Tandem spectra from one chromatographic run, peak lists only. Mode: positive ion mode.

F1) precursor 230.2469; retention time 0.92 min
strong (>30%): 84.960
medium (5-30%): 59.990 114.899 203.067

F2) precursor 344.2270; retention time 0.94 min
strong (>30%): 70.065 115.052 132.067 172.084 238.901
medium (5-30%): 55.017 201.101 224.897

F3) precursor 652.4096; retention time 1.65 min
strong (>30%): 103.040 124.078 133.086 221.140 265.166 271.095 309.193 635.388 652.402
medium (5-30%): 435.283

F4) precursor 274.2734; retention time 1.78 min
strong (>30%): 57.071 84.963 85.100 202.894 274.272
medium (5-30%): 200.894 213.161 230.250 249.218 256.261

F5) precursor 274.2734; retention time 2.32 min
strong (>30%): 106.086 259.113 274.272
medium (5-30%): 71.084 97.085 107.051 202.889 212.238 237.131 256.259

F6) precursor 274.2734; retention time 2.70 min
strong (>30%): 60.056 274.276
medium (5-30%): 71.084 88.077 97.100 133.084 168.866 212.236 215.142 256.261

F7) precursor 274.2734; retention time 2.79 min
strong (>30%): 58.065 71.049 159.114 212.236 232.901 259.112 274.272
medium (5-30%): 102.094 131.084 256.271

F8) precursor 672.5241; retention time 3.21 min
strong (>30%): 73.063 133.084 367.212 538.683 672.516
medium (5-30%): 57.071 205.137 413.919 655.490 657.469

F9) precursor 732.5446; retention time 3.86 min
strong (>30%): 111.116 133.085 169.191 265.166 353.214 586.008 715.512 716.523 732.538
medium (5-30%): 717.535

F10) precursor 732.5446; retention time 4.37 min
strong (>30%): 70.073 73.063 85.100 87.043 89.059 184.070
medium (5-30%): 71.084 73.031 347.136 615.440

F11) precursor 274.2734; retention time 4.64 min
strong (>30%): 111.078 212.236 257.268 259.118 274.270
medium (5-30%): 200.963 214.128 230.130 232.894 244.138

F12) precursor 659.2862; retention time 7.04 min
strong (>30%): 73.027 659.288
medium (5-30%): 85.101 89.058 387.889 419.225 437.232 599.330

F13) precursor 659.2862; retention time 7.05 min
strong (>30%): 89.059 659.281
medium (5-30%): 111.043 115.073 212.139 407.270 426.897 571.369 575.288 600.258

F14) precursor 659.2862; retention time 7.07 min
strong (>30%): 89.058 90.063 173.094 189.089 247.147
medium (5-30%): 57.069 189.104 243.115 244.202 257.158

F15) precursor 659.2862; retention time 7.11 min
strong (>30%): 659.285
medium (5-30%): 57.071 88.049 89.062 177.110 289.174 323.157 371.238 416.298
weak (<5%): 375.198

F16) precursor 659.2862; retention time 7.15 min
strong (>30%): 659.286
medium (5-30%): 89.059 133.086 177.110
weak (<5%): 309.187 392.166 452.080 459.282 543.387 641.422

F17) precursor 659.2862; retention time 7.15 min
strong (>30%): 80.055 87.042 89.058 90.063
medium (5-30%): 283.262 328.230 481.263 659.292
weak (<5%): 349.194 534.383

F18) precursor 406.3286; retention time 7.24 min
strong (>30%): 57.034 69.070 89.059
medium (5-30%): 80.946 81.016 123.043 126.089 147.114

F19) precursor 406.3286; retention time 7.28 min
strong (>30%): 86.036 89.060 91.054 107.004 126.094 142.936 151.097 188.930 287.146 347.280

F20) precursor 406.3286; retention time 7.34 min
strong (>30%): 66.044 104.059 131.009
medium (5-30%): 73.265 389.508

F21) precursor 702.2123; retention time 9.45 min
strong (>30%): 223.062 355.068 371.100 372.101 429.087 430.089
medium (5-30%): 341.017 373.099 445.119 446.117

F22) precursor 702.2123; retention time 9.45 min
strong (>30%): 73.047 223.063 266.999 355.069
medium (5-30%): 281.051 282.052 341.016 342.018 343.013 356.068

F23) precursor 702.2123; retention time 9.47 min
strong (>30%): 342.021 355.069 356.066 371.103 372.101 429.087 430.086 446.118
medium (5-30%): 297.079 373.098

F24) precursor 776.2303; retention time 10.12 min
strong (>30%): 297.081 355.069 371.099 372.100 429.087 445.118
medium (5-30%): 281.050 356.069 446.120 503.111

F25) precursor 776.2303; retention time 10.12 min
strong (>30%): 73.046 223.062 266.997 281.051 282.052 341.017 343.015 355.069 356.070
medium (5-30%): 147.065

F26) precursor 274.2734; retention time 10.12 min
strong (>30%): 55.016 57.070 274.271
medium (5-30%): 70.067 186.214 212.237

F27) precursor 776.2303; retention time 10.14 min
strong (>30%): 281.051 355.071 371.101 372.103 430.087 445.116
medium (5-30%): 297.082 356.074 357.065 503.109

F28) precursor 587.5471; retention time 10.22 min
strong (>30%): 133.084 587.544
medium (5-30%): 97.101 119.055 183.118 283.263 288.241 298.268 570.489 573.520

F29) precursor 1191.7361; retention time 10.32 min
strong (>30%): 1191.734
medium (5-30%): 498.700 718.557 846.506 1147.360 1189.751

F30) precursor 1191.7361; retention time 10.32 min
strong (>30%): 819.474 1191.732
medium (5-30%): 228.949 305.132 607.349 663.400 773.480 805.497 949.526 1055.736

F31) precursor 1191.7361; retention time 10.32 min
strong (>30%): 121.100 133.101 147.063 174.133 715.510 726.923 1100.712 1145.718 1146.725 1191.725

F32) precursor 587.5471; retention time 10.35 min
strong (>30%): 587.546
medium (5-30%): 133.085 220.139 281.057 283.261 322.242 351.240 573.402

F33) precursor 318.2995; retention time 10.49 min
strong (>30%): 318.297
medium (5-30%): 102.090 150.113 175.145 256.262 258.272
weak (<5%): 109.102 258.301

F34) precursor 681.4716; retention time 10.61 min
strong (>30%): 119.084
medium (5-30%): 65.037 70.065 91.052 104.062 120.089 157.100
weak (<5%): 103.055 117.069 125.129

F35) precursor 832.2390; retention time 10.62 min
strong (>30%): 355.068 429.088
medium (5-30%): 221.082 281.050 282.057 356.073 357.066 415.031 503.106 832.236

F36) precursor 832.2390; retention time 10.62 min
strong (>30%): 73.047 147.064 207.034 221.083 281.050 341.015 355.070 356.070 415.034
medium (5-30%): 282.052

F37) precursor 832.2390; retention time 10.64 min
strong (>30%): 355.069 356.072 357.069
medium (5-30%): 221.083 281.052 295.102 358.067 429.084 503.103 832.235

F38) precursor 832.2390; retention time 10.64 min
strong (>30%): 73.046 147.065 207.030 221.082 281.048 343.017 355.071 356.065
medium (5-30%): 341.017 342.017

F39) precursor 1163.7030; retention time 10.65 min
strong (>30%): 1163.703
medium (5-30%): 918.160
weak (<5%): 777.493

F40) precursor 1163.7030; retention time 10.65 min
strong (>30%): 1163.697
medium (5-30%): 183.061 657.469 817.464 1071.695 1117.716
weak (<5%): 777.494 982.694 1027.698 1031.224

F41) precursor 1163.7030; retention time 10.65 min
strong (>30%): 71.087 277.211 394.227 483.217 484.225 907.460 1074.716 1075.714 1117.704 1163.697

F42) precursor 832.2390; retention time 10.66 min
strong (>30%): 281.049 355.068 356.073
medium (5-30%): 221.084 282.047 429.091 430.088 503.105 505.104 832.243

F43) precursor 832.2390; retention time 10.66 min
strong (>30%): 73.046 147.064 207.030 221.084 281.050 282.052 341.016 355.068 356.068 415.033

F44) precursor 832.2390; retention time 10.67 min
strong (>30%): 355.069 356.068
medium (5-30%): 221.083 281.048 282.053 357.070 371.097 503.105 505.110 832.232

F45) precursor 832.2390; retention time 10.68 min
strong (>30%): 73.047 147.066 221.084 281.052 355.069
medium (5-30%): 148.064 267.002 341.015 356.068 357.069

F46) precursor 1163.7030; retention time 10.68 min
strong (>30%): 1163.705
medium (5-30%): 587.498 620.510 865.640
weak (<5%): 867.514

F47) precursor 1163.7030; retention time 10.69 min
strong (>30%): 1074.709 1163.697
medium (5-30%): 339.250 593.322 597.468 662.564 807.436 874.609 907.470 974.749

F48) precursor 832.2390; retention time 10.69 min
strong (>30%): 355.070 832.238
medium (5-30%): 221.084 281.051 295.102 356.068 357.067 429.087 430.085 503.109

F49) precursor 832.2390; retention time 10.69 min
strong (>30%): 73.046 147.066 221.084 266.996 281.050 341.018 355.068 356.072 357.067
medium (5-30%): 207.032

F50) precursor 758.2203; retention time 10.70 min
strong (>30%): 147.067 281.049 341.015 343.012 429.078 445.123 503.102 504.104 505.105 758.219

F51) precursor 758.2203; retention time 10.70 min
strong (>30%): 73.047 147.064 207.031 208.032 221.083 281.050 341.019 415.034
medium (5-30%): 74.047 356.068

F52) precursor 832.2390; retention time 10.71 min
strong (>30%): 355.069
medium (5-30%): 147.064 221.082 281.051 282.052 356.069 357.071 429.088 503.104 832.237

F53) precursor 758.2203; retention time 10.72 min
strong (>30%): 281.051 343.015 355.068 429.088 503.108 758.217
medium (5-30%): 221.084 283.047 490.056 505.106

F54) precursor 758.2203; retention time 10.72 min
strong (>30%): 73.046 147.065 281.050 282.051 341.015 355.068
medium (5-30%): 148.065 149.060 207.032 222.083

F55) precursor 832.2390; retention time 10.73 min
strong (>30%): 355.069
medium (5-30%): 221.084 281.053 295.102 356.068 357.067 429.084 503.105 504.108 832.238

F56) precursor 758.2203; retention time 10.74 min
strong (>30%): 281.049 429.085 503.105 504.109 758.218
medium (5-30%): 283.052 355.069 415.037 430.089 505.101

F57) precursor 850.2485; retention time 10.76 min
strong (>30%): 223.062 355.068 371.100 429.087 445.117
medium (5-30%): 297.081 356.070 357.065 372.103 446.121

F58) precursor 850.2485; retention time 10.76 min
strong (>30%): 73.046 281.050 341.016 355.070 356.069
medium (5-30%): 147.064 266.997 342.019 357.068 429.089

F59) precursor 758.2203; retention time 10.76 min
strong (>30%): 73.047 147.064 221.084 281.050 282.053 326.965 341.017
medium (5-30%): 328.963 343.018 416.043

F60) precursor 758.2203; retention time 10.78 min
strong (>30%): 221.083 281.052 282.051 283.049 503.105 504.106 758.217
medium (5-30%): 355.067 430.088 506.102

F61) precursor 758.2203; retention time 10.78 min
strong (>30%): 73.047 147.065 221.083 281.051 341.017
medium (5-30%): 207.032 342.019 343.014 355.067 415.035

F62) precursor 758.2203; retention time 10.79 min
strong (>30%): 221.085 281.051 282.051 503.105 504.106 758.218
medium (5-30%): 415.040 429.086 431.087 505.103

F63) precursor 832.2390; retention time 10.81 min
strong (>30%): 281.050 355.069 356.070
medium (5-30%): 221.085 222.083 282.049 295.102 357.068 429.088 832.239

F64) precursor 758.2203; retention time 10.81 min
strong (>30%): 281.050 429.087 503.107
medium (5-30%): 221.083 282.050 283.047 415.036 504.109 505.110 758.220

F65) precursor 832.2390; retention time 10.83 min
strong (>30%): 73.047 147.065 207.030 221.084 281.051 282.052 341.018 355.069 356.070 357.068

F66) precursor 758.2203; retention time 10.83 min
strong (>30%): 73.046 147.064 207.033 221.084 281.050 341.017 415.036
medium (5-30%): 283.050 355.069 416.034

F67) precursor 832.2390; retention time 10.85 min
strong (>30%): 355.069
medium (5-30%): 221.084 281.050 282.052 356.070 357.067 415.037 429.089 503.107 832.238

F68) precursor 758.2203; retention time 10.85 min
strong (>30%): 147.064 281.051 282.048 341.015 355.067 429.089 430.084 758.216
medium (5-30%): 503.106 504.108

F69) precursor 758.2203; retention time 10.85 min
strong (>30%): 73.046 147.064 221.084 281.051 341.017
medium (5-30%): 207.032 266.997 282.053 283.047 326.963

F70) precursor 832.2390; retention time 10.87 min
strong (>30%): 73.047 147.065 221.084 281.050 341.018 355.069 356.070
medium (5-30%): 207.031 266.998 282.051

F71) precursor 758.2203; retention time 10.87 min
strong (>30%): 221.083 281.050 355.068 415.035 429.089 430.090 503.104 504.110 758.219
medium (5-30%): 370.124

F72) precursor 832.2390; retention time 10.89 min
strong (>30%): 73.047 147.065 207.032 221.084 281.051 282.051 341.018 355.070 356.069
medium (5-30%): 357.066

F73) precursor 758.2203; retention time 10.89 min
strong (>30%): 222.083 281.049 429.089 503.109 758.220
medium (5-30%): 283.052 355.068 415.036 446.117 505.101

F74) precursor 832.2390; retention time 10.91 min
strong (>30%): 73.047 147.065 207.032 221.083 281.051 355.070 356.071
medium (5-30%): 266.997 341.016 357.067

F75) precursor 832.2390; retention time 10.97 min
strong (>30%): 73.046 147.065 221.084 281.050 355.070 356.070
medium (5-30%): 207.032 266.999 282.052 415.037

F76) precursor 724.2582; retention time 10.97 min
strong (>30%): 345.112 346.119 417.083
medium (5-30%): 135.061 209.083 271.096 283.099 284.101 344.067 407.131

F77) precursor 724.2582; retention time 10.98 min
strong (>30%): 135.062 197.078
medium (5-30%): 198.078 267.067 271.095 283.099 284.096 329.081 345.114 406.084

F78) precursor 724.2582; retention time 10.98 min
strong (>30%): 135.062 193.048 197.077
medium (5-30%): 136.063 137.058 198.082 255.063 259.094 267.070 327.036

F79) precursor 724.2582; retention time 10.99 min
strong (>30%): 135.064 209.079 283.098 345.114 346.117 347.113
medium (5-30%): 197.080 343.061 355.066 419.082

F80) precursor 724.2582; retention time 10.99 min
strong (>30%): 135.062 197.077 209.083 271.101 343.064 345.115
medium (5-30%): 136.060 267.069 281.047 283.097

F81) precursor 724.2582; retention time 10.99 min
strong (>30%): 135.061
medium (5-30%): 73.046 74.099 136.064 193.048 197.077 198.080 210.082 271.095 313.056

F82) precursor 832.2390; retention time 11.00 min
strong (>30%): 281.050 355.070 356.071 357.068 832.239
medium (5-30%): 221.084 429.087 430.090 503.107 578.128

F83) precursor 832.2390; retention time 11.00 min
strong (>30%): 73.047 147.066 221.084 266.998 281.050 341.016 355.069 356.070
medium (5-30%): 207.029 283.046

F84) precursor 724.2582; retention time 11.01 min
strong (>30%): 55.055 135.061 197.078 250.966
medium (5-30%): 117.094 136.059 149.058 179.072 251.037 328.034

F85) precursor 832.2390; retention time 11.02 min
strong (>30%): 221.084 281.050 355.069 356.070
medium (5-30%): 147.064 295.104 357.068 429.088 503.109 832.241

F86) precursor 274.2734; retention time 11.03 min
strong (>30%): 57.070 274.270
medium (5-30%): 70.064 256.263
weak (<5%): 106.083

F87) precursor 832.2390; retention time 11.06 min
strong (>30%): 221.084 281.051 355.069 356.070
medium (5-30%): 282.049 283.045 357.070 429.090 503.105 832.238

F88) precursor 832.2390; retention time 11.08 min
strong (>30%): 221.084 281.051 355.070 356.068
medium (5-30%): 283.049 357.066 429.084 503.105 504.105 832.237

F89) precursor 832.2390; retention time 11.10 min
strong (>30%): 73.046 281.050 355.070 356.071
medium (5-30%): 221.085 357.065 429.081 431.083 503.104 832.239

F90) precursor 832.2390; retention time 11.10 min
strong (>30%): 73.047 147.065 148.063 207.032 221.082 222.084 281.051 341.016 355.070 356.071

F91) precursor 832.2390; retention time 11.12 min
strong (>30%): 281.053 355.069 356.071 832.228
medium (5-30%): 221.081 341.014 357.068 416.035 503.106 577.126

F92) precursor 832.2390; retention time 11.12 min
strong (>30%): 73.046 147.065 221.083 281.051 282.053 355.070
medium (5-30%): 266.997 327.963 341.015 357.065

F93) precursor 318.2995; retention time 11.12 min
strong (>30%): 318.297
medium (5-30%): 212.235 256.260 282.256

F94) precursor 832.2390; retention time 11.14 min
strong (>30%): 221.083 355.069 429.085 832.234
medium (5-30%): 281.050 356.068 357.074 415.035 430.096 437.188

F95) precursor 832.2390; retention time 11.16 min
strong (>30%): 281.051 355.067 356.071
medium (5-30%): 341.019 400.986 429.084 430.087 503.104 504.108 577.117

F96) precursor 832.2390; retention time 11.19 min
strong (>30%): 73.048 207.034 281.050 355.068
medium (5-30%): 89.059 147.064 148.065 221.083 341.013 356.065

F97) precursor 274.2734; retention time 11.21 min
strong (>30%): 213.236 274.271
medium (5-30%): 212.240

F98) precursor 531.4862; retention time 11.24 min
strong (>30%): 531.486
medium (5-30%): 57.070 57.084 472.290 499.407
weak (<5%): 247.246

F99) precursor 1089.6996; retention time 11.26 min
strong (>30%): 1089.704
medium (5-30%): 249.130 393.163 409.214 956.019

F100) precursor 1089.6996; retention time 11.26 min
strong (>30%): 121.099 1089.699
medium (5-30%): 108.090 129.092 133.084 531.489 703.476 800.786 1043.684
weak (<5%): 816.496

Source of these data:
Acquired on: 6545 Q-TOF LC/MS
Method: Agilent 6545 Q-TOF LC/MS
Run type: blank
Study: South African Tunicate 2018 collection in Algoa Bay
